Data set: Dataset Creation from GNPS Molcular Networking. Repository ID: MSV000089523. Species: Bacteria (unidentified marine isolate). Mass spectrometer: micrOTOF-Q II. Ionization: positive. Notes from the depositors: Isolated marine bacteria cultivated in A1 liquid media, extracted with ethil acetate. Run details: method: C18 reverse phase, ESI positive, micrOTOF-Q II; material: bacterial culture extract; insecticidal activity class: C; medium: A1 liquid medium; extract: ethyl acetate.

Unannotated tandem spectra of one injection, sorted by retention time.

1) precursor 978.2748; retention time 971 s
main peaks [over 20%] at m/z 717.1854, 718.1885, 719.1868, 720.1907, 721.1890, 730.2288.
other peaks [up to 20%] at m/z 316.0936, 353.2393, 355.2676, 367.1122, 390.2378, 416.7392, 438.2863, 456.1938, 457.6962, 534.3690, 535.4055, 553.9883, 556.1877, 603.1387, 631.1537, 644.1666, 645.1785, 646.1862, 648.1533, 657.1697, 659.1945, 660.1710, 661.1741, 702.1744, 719.3710, 722.1987, 722.7417, 760.2380, 805.3216, 824.3373.

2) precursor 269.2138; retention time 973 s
main peaks [over 20%] at m/z 91.0504, 95.0783, 133.0745, 135.0904.
other peaks [up to 20%] at m/z 92.0469, 105.0680, 107.0833, 108.0827, 109.1041, 110.9806, 115.8697, 118.0557, 119.0593, 120.0711, 121.0952, 123.1070, 132.0530, 134.0791, 136.0815, 145.0954, 149.0964, 152.1102, 153.1064, 156.1329, 254.2064, 266.8682, 267.2230.

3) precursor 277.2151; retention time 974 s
main peaks [over 20%] at m/z 48.9205, 95.0760, 99.9842, 103.0524, 104.0546, 105.0546, 108.9677, 119.0730, 120.0469, 142.0785, 159.1339, 260.1073, 275.1423.

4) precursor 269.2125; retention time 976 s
main peaks [over 20%] at m/z 93.0658, 105.0695, 133.0830, 135.0937.
other peaks [up to 20%] at m/z 91.0421, 95.0778, 103.0562, 106.9038, 114.0802, 117.0681, 120.0580, 125.9044, 134.0815, 135.0113, 143.0825, 251.0765, 267.1653.

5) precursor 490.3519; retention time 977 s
main peaks [over 20%] at m/z 100.0723, 353.2365, 456.3477, 474.3498, 490.3475.
other peaks [up to 20%] at m/z 91.0551, 95.0829, 101.0776, 105.0654, 109.0967, 119.0767, 132.0447, 264.1984, 277.2292, 283.2081, 294.7183, 302.1290, 319.2419, 325.2421, 337.2562, 338.1052, 338.2545, 339.2581, 341.2271, 347.1506, 362.1299, 435.3106, 454.2893, 456.0415, 457.3389, 460.0595, 472.1877, 472.3480, 473.3407, 475.2748, 488.2919.

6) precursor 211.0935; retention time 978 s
main peaks [over 20%] at m/z 115.0538, 140.0492.
other peaks [up to 20%] at m/z 89.0341, 113.0384, 114.0426, 116.0543, 117.0543, 139.0532, 141.0552, 142.0635, 143.0647, 166.0615, 167.0612, 168.0685, 169.0768, 170.0802, 192.0727, 193.0796, 211.0932.

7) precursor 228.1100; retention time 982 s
main peaks [over 20%] at m/z 99.0239, 126.0371.
other peaks [up to 20%] at m/z 90.0401, 94.0640, 95.0823, 97.0031, 98.0078, 100.0251, 105.0834, 106.0761, 112.0206, 113.0274, 114.0273, 115.0524, 116.0508, 117.0531, 127.0376, 128.0305, 140.0529, 141.0497, 142.0659, 160.0702, 168.0780, 211.0806.

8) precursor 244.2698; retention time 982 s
main peaks [over 20%] at m/z 93.0544, 95.0768, 103.0509, 105.0611, 107.0592, 108.0596, 109.0648, 111.0733, 111.9892, 113.0414, 115.0547, 116.0430, 117.0448, 119.0423, 125.0508, 128.0573, 130.0568, 136.0988, 147.1112, 149.0964.
other peaks [up to 20%] at m/z 102.8996.

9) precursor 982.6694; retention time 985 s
main peaks [over 20%] at m/z 298.2087, 445.2737, 513.3625, 982.6628.
other peaks [up to 20%] at m/z 279.2209, 287.1797, 290.0439, 299.2132, 308.2434, 312.2422, 313.2295, 375.2404, 383.2987, 411.2961, 417.2849, 427.0952, 443.2759, 446.3132, 450.7926, 460.3275, 478.2272, 479.1498, 479.3768, 487.3112, 493.3618, 496.3563, 525.3875, 539.3631, 559.3728, 654.3351, 712.4687, 757.4987, 775.1843, 776.1581, 869.5966, 870.5781.

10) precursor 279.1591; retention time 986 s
main peaks [over 20%] at m/z 91.0459, 94.0343, 95.0806, 99.0767, 103.0523, 109.1154, 115.0519, 121.1023, 129.0680, 137.0885, 162.0933, 262.1738, 277.0976, 277.2050, 279.1607.
other peaks [up to 20%] at m/z 105.0871.

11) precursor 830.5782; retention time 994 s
main peaks [over 20%] at m/z 355.2644, 371.2586, 372.2610, 373.2735, 424.3065, 425.3096, 426.3219, 817.5826.
other peaks [up to 20%] at m/z 319.2405, 335.2366, 336.2434, 337.2509, 353.2481, 354.2516, 356.2652, 374.2738, 389.2656, 391.2835, 427.3229, 797.5579, 799.5727, 815.5644, 816.5717, 818.5843.

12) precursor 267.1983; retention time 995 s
main peaks [over 20%] at m/z 91.0501, 93.0667, 95.0842, 98.0549, 108.0811, 109.1229, 114.0867, 117.0858, 121.1025, 123.1163, 124.1192, 223.0697, 248.1718, 264.1070, 265.2063, 265.3039.
other peaks [up to 20%] at m/z 204.0754.

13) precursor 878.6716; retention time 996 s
main peaks [over 20%] at m/z 355.2637, 356.2646, 364.3062, 373.2754, 374.2690, 381.3101, 382.3203, 399.3305, 400.3321, 417.3335, 418.3403, 426.3253, 439.3193, 454.3702, 457.3361, 458.3199, 470.3864, 471.3868, 473.3204, 862.6466, 863.6543.
other peaks [up to 20%] at m/z 109.0980, 282.2391, 299.1936, 363.3095, 365.3129, 375.3010, 393.3135, 421.3193, 427.3156, 429.2685, 430.2741, 473.1852, 474.3182, 844.6146, 864.6479.

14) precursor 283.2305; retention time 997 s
main peaks [over 20%] at m/z 81.0604, 91.0508, 93.0699, 105.0726, 107.0799, 109.1037, 115.0747, 119.0772, 121.1005, 128.0646, 130.0762, 133.1015, 134.1015, 263.1237, 265.2155, 266.0582.
other peaks [up to 20%] at m/z 95.0389, 95.9085, 118.0223, 118.0739, 135.1046, 149.0916, 168.0580, 229.1933, 267.1572, 273.7498.

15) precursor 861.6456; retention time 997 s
main peaks [over 20%] at m/z 109.0967, 280.1442, 308.1395, 356.2636, 357.2741, 363.3090, 381.3187, 382.3203, 383.3204, 399.3176, 400.3265, 417.3294, 418.3307, 454.2041, 454.3474, 455.1900, 456.2156.
other peaks [up to 20%] at m/z 249.1849, 260.1436, 261.1725, 272.2207, 281.1414, 281.2136, 299.2030, 318.1447, 337.2516, 364.3029, 373.2822, 397.1351, 436.3523, 457.2731, 503.1861, 533.3167, 554.3275, 571.2803, 826.6304.

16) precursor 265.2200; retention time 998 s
main peaks [over 20%] at m/z 91.0475, 93.0610, 95.0803, 105.0582, 109.0981, 119.0827, 127.0301, 129.0685.
other peaks [up to 20%] at m/z 103.0479, 111.0802, 256.1990.

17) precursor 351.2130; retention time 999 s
main peaks [over 20%] at m/z 351.2125.
other peaks [up to 20%] at m/z 99.0782, 104.0547, 105.0660, 107.0894, 120.0384, 141.1199, 271.0557, 278.2260, 289.2100, 290.3034, 291.1779, 295.2300, 296.2238, 297.2279, 307.1189, 323.0816, 335.0980, 335.2308, 345.2215, 349.1947.

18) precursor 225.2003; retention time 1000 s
main peaks [over 20%] at m/z 100.1081.
other peaks [up to 20%] at m/z 91.0499, 93.0665, 95.0713, 100.9312, 101.1121, 106.8841, 106.9444, 106.9979, 107.0742, 108.0856, 109.0953, 115.0484, 119.0764, 120.0651, 121.9272, 125.0636, 126.0498, 143.1196, 209.1474.

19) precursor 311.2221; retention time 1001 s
main peaks [over 20%] at m/z 91.0521, 105.0665, 275.1938, 277.2158, 295.2285.
other peaks [up to 20%] at m/z 95.0835, 97.0626, 100.0724, 103.0521, 107.0771, 109.0748, 111.0436, 111.1119, 113.0575, 117.0624, 126.0394, 130.0527, 131.0979, 132.0588, 133.1178, 135.1195, 137.0536, 140.0576, 141.1389, 179.1116, 245.7615, 255.0373, 257.2075, 259.2061, 273.1978, 278.0920, 283.0966, 283.1964, 291.1980, 294.2281, 309.2091.

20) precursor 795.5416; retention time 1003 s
main peaks [over 20%] at m/z 369.2390, 370.2477, 387.2562.
other peaks [up to 20%] at m/z 109.0976, 133.1101, 147.0863, 264.0842, 273.1664, 333.2146, 334.2053, 337.2167, 351.2277, 352.2365, 353.2379, 359.2619, 370.0270, 371.2437, 372.2340, 373.2600, 388.2529, 389.2422, 390.1604, 392.2404, 395.1270, 409.2488, 411.1314, 424.3009, 451.2709, 463.2034, 466.3092, 468.3160, 468.4462, 469.3262, 494.3412, 512.3341, 539.2308.

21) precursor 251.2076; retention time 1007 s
main peaks [over 20%] at m/z 91.0539, 95.0471, 97.0920, 105.0648, 109.0984, 117.0841, 119.0869, 120.0302, 140.0591, 146.0629, 232.0772, 234.2209, 249.1390.
other peaks [up to 20%] at m/z 93.0630.

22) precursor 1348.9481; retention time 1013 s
main peaks [over 20%] at m/z 414.3009, 415.2984, 432.3093, 433.3109, 450.3197, 899.6342, 900.6380.
other peaks [up to 20%] at m/z 339.2693, 416.3136, 434.3163, 451.3194, 472.3015, 901.6437, 902.6518, 1348.9320.

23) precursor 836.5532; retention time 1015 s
main peaks [over 20%] at m/z 369.2414, 370.2426, 387.2532, 388.2562.
other peaks [up to 20%] at m/z 95.0806, 107.0933, 121.0657, 147.0807, 293.1904, 323.2645, 333.2224, 334.2258, 339.2613, 351.2302, 352.2312, 369.0613, 371.2434, 387.0126, 387.9103, 389.2605, 390.0830, 390.2677, 405.1941, 414.2953, 415.2987, 416.3012, 417.3195, 430.1324, 432.3085, 433.1546, 433.3129, 434.3051, 450.3265, 451.3197, 452.1109, 454.1367.

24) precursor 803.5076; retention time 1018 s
main peaks [over 20%] at m/z 381.2408, 382.2447, 387.2527.
other peaks [up to 20%] at m/z 107.0817, 115.0771, 121.0692, 122.0655, 213.1683, 332.2064, 349.2064, 350.2177, 351.2323, 352.2360, 353.2269, 363.2192, 367.2184, 369.2450, 370.2377, 371.2341, 383.2544, 388.2538, 389.2475, 390.1246, 396.1419, 399.2543, 400.2553, 401.2464, 417.2639, 418.2653, 419.1218, 419.2685, 420.1909, 490.2109, 493.2404, 510.3074, 556.1575.

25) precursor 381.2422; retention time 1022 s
main peaks [over 20%] at m/z 101.0321, 105.0700, 107.0882, 119.0821, 131.0367, 155.0885, 172.0710, 259.0701, 263.1924, 267.0428, 267.1665, 269.1289, 271.2136, 273.1805, 277.1454, 283.3391, 286.0949, 287.1060, 293.0544, 293.2368, 299.0943, 313.0921, 317.1986, 319.1843, 331.0963, 331.1949, 332.2115, 341.3272, 345.1884, 346.2429, 347.1827, 350.1238, 352.0444, 363.2262, 364.1671, 379.3040.

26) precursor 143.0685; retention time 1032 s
main peaks [over 20%] at m/z 98.0150, 112.0354, 113.0353, 126.0345.

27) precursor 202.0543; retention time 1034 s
main peaks [over 20%] at m/z 102.0429, 117.0665.
other peaks [up to 20%] at m/z 70.9958, 91.0565, 95.0765, 101.0287, 103.0738, 104.0614, 107.0505, 115.0438, 116.0464, 119.0841, 128.0367, 129.0554, 138.0412, 174.0564.

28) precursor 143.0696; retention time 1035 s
main peaks [over 20%] at m/z 99.0184, 100.0160, 112.0258, 113.0354, 126.0298, 127.0399.

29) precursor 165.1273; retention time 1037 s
main peaks [over 20%] at m/z 105.0707, 108.0623.
other peaks [up to 20%] at m/z 73.8630, 105.5851, 107.7805, 108.3114, 120.5859, 130.2973.

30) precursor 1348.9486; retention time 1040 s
main peaks [over 20%] at m/z 414.3007, 415.3031, 432.3106, 433.3135, 450.3212, 451.3247, 897.6197, 898.6219, 899.6350, 900.6391, 901.6414.
other peaks [up to 20%] at m/z 339.2684, 412.2795, 416.3064, 430.2951, 431.2986, 434.3159, 448.3063, 449.3067, 452.3285, 896.6039, 898.9290, 902.6399.

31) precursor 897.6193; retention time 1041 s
main peaks [over 20%] at m/z 414.2993, 415.3035, 432.3098, 450.3202, 451.3235.
other peaks [up to 20%] at m/z 109.0979, 278.1763, 297.2406, 304.1913, 306.1983, 318.2059, 320.2274, 321.2570, 322.2562, 332.2195, 337.2544, 339.2658, 340.2686, 341.2747, 356.2639, 413.2897, 416.3045, 430.2947, 431.2957, 433.3146, 434.3153, 448.3063, 449.3095, 452.3269, 453.3347.

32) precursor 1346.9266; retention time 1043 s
main peaks [over 20%] at m/z 414.3006, 415.3026, 430.2947, 431.2980, 432.3098, 448.3062, 449.3081, 450.3207, 895.6041, 896.6057, 897.6176, 898.6214, 899.6320, 900.6370.
other peaks [up to 20%] at m/z 339.2658, 355.2566, 412.2841, 413.2873, 416.3058, 433.3123, 434.3139, 451.3234, 452.3230, 901.6419, 902.6483.

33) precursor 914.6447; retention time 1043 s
main peaks [over 20%] at m/z 414.2981, 450.3207, 470.2885.
other peaks [up to 20%] at m/z 304.1967, 321.2583, 322.2484, 332.2147, 337.2564, 339.2656, 340.2707, 355.2590, 412.2843, 413.2856, 415.3061, 416.3013, 430.2941, 431.2972, 432.3087, 433.3177, 448.3076, 449.3129, 451.3302, 452.3221, 453.3199, 465.3299, 466.3415, 467.3416, 469.1826, 471.1148, 471.2874, 472.3005, 486.2433, 898.6318, 899.6364, 900.6370, 901.6169.

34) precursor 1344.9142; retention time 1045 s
main peaks [over 20%] at m/z 414.3000, 430.2951, 431.2969, 432.3090, 448.3056, 449.3090, 450.3209, 895.6032, 896.6049, 897.6177, 898.6211, 899.6276.
other peaks [up to 20%] at m/z 337.2508, 355.2622, 412.2847, 413.2874, 415.3025, 416.3084, 433.3121, 434.3105, 451.3232, 452.3263, 900.6364, 901.6364.

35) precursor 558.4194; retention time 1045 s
main peaks [over 20%] at m/z 117.0906, 541.3851.
other peaks [up to 20%] at m/z 106.0438, 107.0476, 110.0526, 111.0581, 115.0685, 130.0412, 132.0399, 133.0821, 175.1276, 251.1791, 265.0936, 289.3078, 291.2137, 309.2185, 310.2229, 315.2288, 316.2114, 333.2412, 335.2405, 349.2539, 367.2598, 379.7043, 401.2847, 409.1564, 413.3000, 425.2995, 430.2789, 448.3388, 460.2863, 542.3956, 543.3896, 555.3721, 556.1847, 556.3638.

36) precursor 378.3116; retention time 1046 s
main peaks [over 20%] at m/z 378.3140.
other peaks [up to 20%] at m/z 91.0473, 93.0611, 98.0934, 99.0933, 102.1178, 104.0499, 105.0680, 106.0684, 109.1098, 112.1092, 117.0624, 126.1258, 141.0647, 142.0831, 247.1694, 261.0710, 265.7152, 271.1266, 289.0695, 292.1934, 297.2576, 299.0947, 313.2594, 317.1537, 323.2509, 327.2143, 336.1980, 343.2440, 345.1397, 351.1615, 358.1936, 359.1714, 360.2065, 361.1543, 367.1572.

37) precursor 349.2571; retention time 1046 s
main peaks [over 20%] at m/z 95.0796, 103.0574, 105.0751, 107.0830, 109.0250, 110.0604, 115.0601, 123.0660, 124.0341, 132.0421, 140.0751, 149.0955, 150.0876, 151.0887, 156.0849, 163.9678, 263.1915, 273.0641, 289.2100, 290.1048, 294.2177, 300.1644, 302.1006, 303.2065, 307.1933, 308.2209, 309.1687, 312.2272, 315.1368, 317.0794, 317.2027, 332.0965, 333.1376, 333.2821, 337.0754, 347.1024.

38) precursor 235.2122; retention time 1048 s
main peaks [over 20%] at m/z 91.0506, 93.0629, 95.0879, 103.0492, 105.0639, 109.1077, 120.0391, 121.1229, 163.1917.
other peaks [up to 20%] at m/z 106.9538, 107.0151, 111.1371.

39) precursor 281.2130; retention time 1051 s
main peaks [over 20%] at m/z 91.0518, 97.0544, 101.0574, 109.1006, 115.0481, 117.0719, 131.0639, 135.0571, 263.1562, 265.1613, 279.2021.
other peaks [up to 20%] at m/z 105.1229, 147.8691.

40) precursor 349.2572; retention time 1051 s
main peaks [over 20%] at m/z 91.0466, 95.0828, 103.0469, 105.0628, 107.0845, 128.0611, 135.1141, 151.0927, 167.0408, 171.0672, 198.0522, 253.2054, 259.2398, 274.1125, 277.2014, 278.2285, 279.2399, 286.1540, 295.2384, 301.1801, 305.2098, 312.1758, 315.0790, 315.2876, 333.1619, 347.2752.
other peaks [up to 20%] at m/z 93.0621, 109.0807, 257.1971, 297.1897, 303.1933, 304.1136, 314.1639, 318.1815, 332.1570, 335.1014.
